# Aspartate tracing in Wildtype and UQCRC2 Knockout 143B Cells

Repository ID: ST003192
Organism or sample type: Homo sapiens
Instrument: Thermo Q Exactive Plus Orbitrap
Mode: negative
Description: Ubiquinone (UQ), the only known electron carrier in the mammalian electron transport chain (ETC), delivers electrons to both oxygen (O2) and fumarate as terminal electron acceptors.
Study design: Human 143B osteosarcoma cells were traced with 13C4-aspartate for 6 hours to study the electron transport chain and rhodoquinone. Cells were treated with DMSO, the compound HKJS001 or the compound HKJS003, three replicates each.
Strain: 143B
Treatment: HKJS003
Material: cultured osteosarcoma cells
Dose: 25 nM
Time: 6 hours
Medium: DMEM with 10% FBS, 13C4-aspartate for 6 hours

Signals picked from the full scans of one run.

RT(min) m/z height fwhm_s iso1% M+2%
10.46 88.039 2.1e5 25 - -
10.46 157.128 5.3e4 23 - -
10.46 170.081 4.1e4 10 - -
10.46 296.881 3.4e4 71 - -
10.46 288.083 2.4e4 29 - -
10.46 426.011 2.5e4 17 - -
10.48 80.964 1.1e5 9 - -
10.48 403.008 8.9e4 13 - -
10.48 179.048 7.2e4 16 - -
10.48 373.065 2.7e4 10 - -
10.49 545.102 4.5e4 10 - -
10.51 126.055 4.0e4 66 - -
10.51 132.866 4.0e4 64 - -
10.51 108.020 3.8e4 19 - -
10.51 195.138 3.1e4 17 - -
10.51 126.091 2.5e4 19 - -
10.51 133.032 2.5e4 9 - -
10.51 242.015 2.4e4 15 - -
10.51 402.010 6.1e4 17 - -
10.53 109.039 2.0e5 9 - -
10.53 216.915 8.3e4 57 - -
10.53 136.050 6.5e4 6 - -
10.53 81.044 4.3e4 23 - -
10.53 201.148 2.3e4 6 - -
10.56 336.887 7.4e4 47 - -
10.56 220.899 3.2e4 58 - -
10.56 82.040 3.2e4 7 - -
10.56 111.080 2.3e4 7 - -
10.58 118.950 7.3e4 143 - -
10.58 119.034 2.8e4 12 - -
10.58 165.054 2.5e4 15 - -
10.58 122.043 2.4e4 7 - -
10.59 284.910 4.6e4 32 - -
10.59 306.908 2.8e4 22 - -
10.61 125.899 1.2e5 12 - -
10.61 252.924 7.2e4 36 - -
10.61 238.897 4.3e4 52 - -
10.61 120.044 2.7e4 6 - -
10.61 127.050 2.5e4 32 - -
10.61 186.084 2.5e4 23 - -
10.61 289.067 7.6e4 14 - -
10.61 312.891 5.3e4 20 - -
10.63 234.913 1.4e5 36 - -
10.63 80.964 8.4e4 10 - -
10.63 271.057 7.9e4 13 - -
10.63 434.851 5.5e4 55 17 -
10.63 127.896 5.5e4 114 - -
10.63 276.895 5.0e4 48 - -
10.63 328.058 4.6e4 60 - -
10.63 151.075 3.8e4 99 - -
10.63 426.035 3.3e4 60 - -
10.63 275.872 3.7e4 44 - -
10.65 153.054 2.3e4 7 - -
10.68 211.133 3.8e4 50 - -
10.68 196.928 3.4e4 41 - -
10.68 197.154 3.2e4 36 - -
10.68 196.902 2.7e4 12 - -
10.68 428.016 2.7e4 41 - -
10.70 274.872 2.1e5 52 - -
10.70 149.008 1.5e5 17 - -
10.70 118.997 9.0e4 15 - -
10.70 157.116 6.0e4 13 - -
10.70 352.849 4.5e4 43 - -
10.70 130.040 3.8e4 7 - -
10.70 108.020 3.1e4 12 - -
10.70 214.832 2.7e4 34 - -
10.70 294.880 2.5e4 26 - -
10.70 117.074 2.4e4 12 - -
10.71 338.066 1.6e5 13 11 4
10.73 120.055 6.6e4 19 - -
10.73 91.029 6.3e4 7 - -
10.73 148.050 4.6e4 7 - -
10.73 150.066 4.0e4 9 - -
10.73 122.035 3.7e4 7 - -
10.73 118.040 3.5e4 7 - -
10.73 134.035 3.2e4 7 - -
10.73 162.066 3.2e4 7 - -
10.73 198.904 3.2e4 34 - -
10.73 105.044 3.1e4 7 - -
10.73 133.051 2.9e4 7 - -
10.73 107.043 2.5e4 7 - -
10.73 149.059 2.3e4 6 - -
10.75 101.023 2.3e5 64 - -
10.75 226.941 5.9e4 29 - -
10.75 141.018 3.1e4 16 - -
10.75 93.000 3.1e4 28 - -
10.75 237.134 2.7e4 15 - -
10.75 175.945 2.3e4 15 - -
10.78 136.039 3.6e4 57 - -
10.78 88.002 3.3e4 36 - -
10.78 158.943 3.0e4 52 - -
10.78 135.893 2.9e4 15 - -
10.78 82.953 2.5e4 25 - -
10.80 125.899 1.2e5 15 - -
10.80 634.130 4.3e4 19 - -
10.80 119.033 2.8e4 16 - -
10.80 212.834 2.8e4 35 - -
10.80 649.100 3.7e4 19 25 -
10.82 109.039 1.9e5 15 - -
10.82 96.959 1.7e5 38 - -
10.82 132.055 1.5e5 6 - -
10.82 614.155 1.3e5 13 - -
10.82 709.121 7.5e4 16 - -
10.82 92.024 6.4e4 4 - -
10.82 118.040 6.0e4 9 - -
10.82 124.050 4.7e4 9 - -
10.82 82.040 4.1e4 26 - -
10.82 99.018 3.6e4 12 - -
10.82 143.034 3.5e4 28 - -
10.82 765.040 3.2e4 9 - -
10.82 170.081 3.2e4 53 - -
10.82 164.115 3.2e4 42 - -
10.82 333.028 2.6e4 15 - -
10.82 109.028 2.4e4 23 - -
10.82 306.574 2.3e4 10 - -
10.85 236.023 1.3e5 12 - -
10.85 731.098 4.3e4 16 - -
10.85 137.034 3.6e4 28 - -
10.85 108.020 3.5e4 6 - -
10.85 276.091 3.1e4 13 - -
10.85 610.112 2.5e4 13 - -
10.85 130.058 2.5e4 9 - -
10.85 406.001 2.4e4 26 - -
10.85 142.094 2.3e4 16 - -
10.85 633.127 2.0e5 16 - -
10.85 304.060 3.2e4 21 - -
10.85 671.055 2.7e4 16 - -
10.85 615.155 2.7e4 15 61 -
10.85 655.109 2.6e4 17 - -
10.87 244.952 3.5e4 10 - -
10.87 195.138 3.0e4 15 - -
10.90 168.980 4.4e4 17 - -
10.90 266.900 4.2e4 15 - -
10.90 137.096 4.2e4 61 - -
10.90 334.026 2.7e4 4 - -
10.90 275.088 2.2e5 13 - -
10.90 588.074 5.5e4 16 24 -
10.92 166.974 1.1e5 16 - -
10.92 165.054 3.9e4 22 - -
10.92 100.039 3.5e4 63 - -
10.92 273.883 2.9e4 38 - -
10.92 214.188 2.8e4 10 - -
10.92 152.070 2.7e4 23 - -
10.92 111.080 2.6e4 6 - -
10.95 157.116 5.9e4 16 - -
10.95 162.892 3.6e4 17 - -
10.95 198.904 3.1e4 7 - -
10.95 144.065 3.0e4 51 - -
10.97 243.062 3.4e4 15 - -
10.97 273.001 2.9e4 12 - -
10.97 191.107 2.7e4 23 - -
10.97 122.043 2.5e4 22 - -
10.99 129.054 2.6e5 12 - -
10.99 196.902 4.3e4 29 - -
10.99 346.982 2.6e4 13 - -
11.02 111.007 1.7e5 20 - -
11.02 189.003 8.0e4 15 - -
11.02 118.040 4.9e4 6 - -
11.02 91.029 4.8e4 7 - -
11.02 99.018 3.6e4 28 - -
11.02 122.035 3.4e4 7 - -
11.02 265.086 3.4e4 13 - -
11.02 105.044 3.3e4 7 - -
11.02 133.051 3.2e4 7 - -
11.02 77.968 3.1e4 58 - -
11.02 107.043 3.0e4 6 - -
11.02 150.066 2.9e4 7 - -
11.02 197.154 2.8e4 9 - -
11.02 164.107 2.7e4 23 - -
11.02 187.061 2.6e4 9 - -
11.02 186.077 2.3e4 6 - -
11.04 113.034 7.4e4 19 - -
11.04 233.059 7.0e4 13 - -
11.04 148.050 4.5e4 7 - -
11.04 269.039 3.7e4 13 - -
11.04 259.012 3.6e4 20 - -
11.04 134.035 3.2e4 7 - -
11.04 602.906 2.7e4 20 - -
11.04 78.965 2.4e4 10 - -
11.07 251.070 1.0e5 12 - -
11.07 157.116 5.7e4 6 - -
11.07 108.020 3.8e4 9 - -
11.07 135.970 3.1e4 15 - -
11.07 184.097 3.0e4 44 - -
11.07 185.056 2.6e4 6 - -
11.07 485.971 9.7e4 19 15 -
11.07 504.929 9.4e4 20 27 20
11.07 228.920 3.1e4 15 - -
11.07 504.944 2.8e4 20 - -
11.09 275.017 2.4e5 19 - -
11.09 88.987 1.2e5 15 - -
11.09 125.899 9.3e4 13 - -
11.09 345.024 3.9e4 12 - -
11.09 312.855 3.1e4 12 - -
11.14 85.028 1.8e5 9 - -
11.14 442.017 6.6e4 20 - -
11.14 157.128 6.5e4 13 - -
11.14 116.933 4.8e4 136 - -
11.14 127.013 3.1e4 16 - -
11.14 195.138 2.6e4 31 - -
11.14 153.054 2.5e4 15 - -
11.14 119.034 2.3e4 10 - -
11.16 107.035 2.5e5 9 - -
11.16 83.024 1.3e5 6 - -
11.16 92.024 7.1e4 9 - -
11.16 168.989 3.4e4 6 - -
11.17 372.984 2.5e4 16 - -
11.19 94.036 2.1e5 38 - -
11.19 157.128 6.1e4 16 - -
11.19 189.039 3.3e4 13 - -
11.21 174.936 1.8e5 20 - -
11.21 360.970 1.5e5 36 - -
11.21 194.936 1.3e5 22 - -
11.21 458.935 5.6e4 17 12 -
11.21 254.903 4.6e4 16 - -
11.21 290.967 4.0e4 14 - -
11.21 478.922 3.3e4 22 - -
11.21 252.914 3.3e4 19 - -
11.21 236.893 3.1e4 19 - -
11.21 556.910 3.0e4 32 - -
11.21 109.028 2.9e4 12 - -
11.21 142.094 2.8e4 13 - -
11.24 194.926 2.5e5 13 - -
11.24 196.884 1.5e5 18 - -
11.24 98.954 1.3e5 18 - -
11.24 118.941 7.6e4 19 - -
11.24 340.992 5.1e4 16 - -
11.24 398.955 5.0e4 27 - -
11.24 436.955 3.4e4 13 - -
11.24 404.043 9.8e4 22 - -
11.26 117.927 1.7e5 31 - -
11.26 339.991 1.3e5 26 - -
11.26 125.899 1.0e5 7 - -
11.26 216.918 5.0e4 16 - -
11.26 458.948 4.8e4 16 - -
11.26 123.080 3.6e4 34 - -
11.26 108.020 3.6e4 6 - -
11.26 376.944 2.9e4 25 - -
11.29 177.021 1.0e5 16 - -
11.29 157.115 6.4e4 13 - -
11.29 308.048 4.4e4 16 - -
11.29 191.026 4.1e4 10 - -
11.29 142.086 3.8e4 159 - -
11.29 136.939 3.5e4 15 - -
11.29 296.819 2.5e4 25 - -
11.29 353.898 4.1e4 13 - -
11.31 87.007 1.6e5 9 - -
11.31 216.908 5.6e4 13 - -
11.31 79.956 2.8e4 15 - -
11.31 99.080 2.4e4 9 - -
11.31 172.097 2.3e4 6 - -
11.33 133.031 9.0e4 12 - -
11.33 115.021 8.1e4 25 - -
11.33 174.011 5.8e4 18 - -
11.33 136.039 4.2e4 51 - -
11.33 92.927 2.7e4 29 - -
11.33 230.963 2.7e4 16 - -
11.34 481.977 1.7e5 22 12 -
11.36 91.021 2.4e5 10 - -
11.36 98.023 2.0e5 31 - -
11.36 294.993 8.9e4 46 - -
11.36 138.969 5.1e4 23 - -
11.36 162.957 4.7e4 210 - -
11.36 152.070 2.4e4 6 - -
11.38 157.129 6.3e4 22 - -
11.38 191.027 4.8e4 9 - -
11.38 107.933 4.5e4 108 - -
11.38 144.073 3.4e4 61 - -
11.38 105.018 3.2e4 32 - -
11.38 126.091 2.7e4 20 - -
11.41 193.025 1.3e5 41 - -
11.41 194.029 1.3e5 41 - -
11.41 184.954 9.1e4 35 - -
11.41 604.069 6.5e4 15 24 -
11.41 164.115 3.2e4 64 - -
11.41 160.891 2.8e4 7 - -
11.41 156.138 2.7e4 29 - -
11.41 186.084 2.5e4 6 - -
11.41 126.018 2.4e4 6 - -
11.41 368.999 4.0e4 22 - -
11.43 175.024 1.7e5 16 - -
11.43 157.013 7.6e4 15 - -
11.43 132.899 3.5e4 26 - -
11.43 119.033 2.9e4 25 - -
11.43 273.942 2.8e4 36 - -
11.46 143.034 3.5e4 36 - -
11.46 133.086 3.4e4 25 - -
11.48 372.970 5.2e4 36 - -
11.48 211.133 3.7e4 169 - -
11.48 127.050 3.1e4 32 - -
11.48 153.054 2.6e4 6 - -
11.48 150.055 2.5e4 23 - -
11.51 101.023 2.2e5 18 - -
11.51 193.022 3.7e4 10 - -
11.51 165.054 3.6e4 26 - -
11.51 187.061 2.8e4 7 - -
11.53 152.070 3.2e4 10 - -
11.53 118.931 3.0e4 10 - -
11.53 159.892 2.9e4 20 - -
11.53 293.997 2.8e4 41 - -
11.53 201.149 2.3e4 13 - -
11.55 157.115 6.2e4 10 - -
11.55 147.029 4.2e4 51 - -
11.58 214.968 4.0e4 20 - -
11.58 197.154 3.5e4 55 - -
11.58 181.086 3.4e4 86 - -
11.58 131.081 3.3e4 15 - -
11.58 180.957 2.4e4 9 - -
11.58 286.068 2.8e4 16 - -
11.60 125.899 7.2e4 6 - -
11.60 304.078 5.3e4 15 - -
11.60 252.924 3.6e4 32 - -
11.63 157.129 5.8e4 12 - -
11.63 196.928 3.9e4 76 - -
11.63 109.028 3.6e4 69 - -
11.63 110.974 2.8e4 16 - -
11.65 145.050 8.6e4 18 - -
11.65 157.116 5.3e4 7 - -
11.65 124.050 3.7e4 7 - -
11.68 98.023 1.8e5 23 - -
11.68 191.028 3.7e4 15 - -
11.68 174.011 3.0e4 6 - -
11.68 196.909 2.5e4 25 - -
11.70 132.983 2.8e4 19 - -
11.70 198.904 2.4e4 9 - -
11.72 129.054 2.6e5 25 - -
11.72 422.087 1.1e5 15 - -
11.72 125.899 6.5e4 7 - -
11.72 157.129 6.3e4 9 - -
11.72 158.943 4.1e4 74 - -
11.72 177.021 2.7e4 13 - -
11.72 290.945 2.6e4 45 - -
11.75 108.020 4.3e4 7 - -
11.77 161.008 6.0e4 13 - -
11.77 84.008 4.1e4 44 - -
11.77 135.970 2.6e4 15 - -
11.80 132.055 1.8e5 7 - -
11.80 163.061 7.1e4 25 - -
11.80 137.034 4.7e4 39 - -
11.80 133.051 4.2e4 6 - -
11.80 105.044 3.9e4 6 - -
11.80 175.061 3.2e4 6 - -
11.80 107.043 3.1e4 6 - -
11.80 177.091 2.6e4 6 - -
11.82 118.040 6.1e4 7 - -
11.82 238.897 5.4e4 41 - -
11.82 122.035 5.2e4 6 - -
11.82 82.040 3.9e4 31 - -
11.82 150.066 3.6e4 6 - -
11.82 152.070 2.7e4 26 - -
11.85 99.019 3.7e4 35 - -
11.85 78.965 2.5e4 13 - -
11.85 156.894 2.5e4 23 - -
11.85 186.157 2.4e4 18 - -
11.87 216.915 5.9e4 64 - -
11.87 108.020 4.7e4 9 - -
11.87 200.173 4.4e4 124 - -
11.87 158.081 4.3e4 70 - -
11.87 191.010 2.6e4 7 - -
11.87 150.055 2.5e4 6 - -
11.87 76.990 2.4e4 18 - -
11.89 198.923 2.8e4 18 - -
11.89 127.896 2.7e4 34 - -
11.89 153.054 2.6e4 16 - -
11.92 148.050 1.3e5 7 - -
11.92 145.050 1.2e5 10 - -
11.92 156.138 2.8e4 10 - -
11.94 91.029 8.7e4 15 - -
11.94 120.055 8.7e4 16 - -
11.94 136.050 7.8e4 12 - -
11.94 125.899 5.8e4 6 - -
11.94 139.006 4.9e4 60 - -
11.94 134.959 3.4e4 34 - -
11.94 187.061 3.2e4 18 - -
11.94 144.073 3.2e4 23 - -
11.97 94.036 2.2e5 15 - -
11.97 145.050 1.1e5 25 - -
11.97 105.044 6.0e4 6 - -
11.97 181.086 3.4e4 50 - -
11.97 228.088 3.0e4 6 - -
11.97 201.148 2.5e4 15 - -
11.99 91.021 2.7e5 44 - -
11.99 295.831 4.6e4 34 - -
11.99 132.899 3.2e4 20 - -
11.99 138.946 2.9e4 51 - -
11.99 154.959 2.5e4 25 - -
11.99 113.096 2.3e4 13 - -
12.02 193.025 5.1e4 25 - -
12.04 157.129 5.2e4 7 - -
12.04 143.034 3.2e4 23 - -
12.04 147.029 2.7e4 7 - -
12.04 112.998 2.4e4 19 - -
12.06 105.018 3.6e4 44 - -
12.06 108.020 3.3e4 9 - -
12.09 216.853 1.8e5 38 - -
12.09 231.014 2.4e4 16 - -
12.11 119.033 2.7e4 31 - -
12.12 579.026 9.9e4 16 21 -
12.12 521.983 8.3e4 25 15 -
12.14 152.034 2.5e4 12 - -
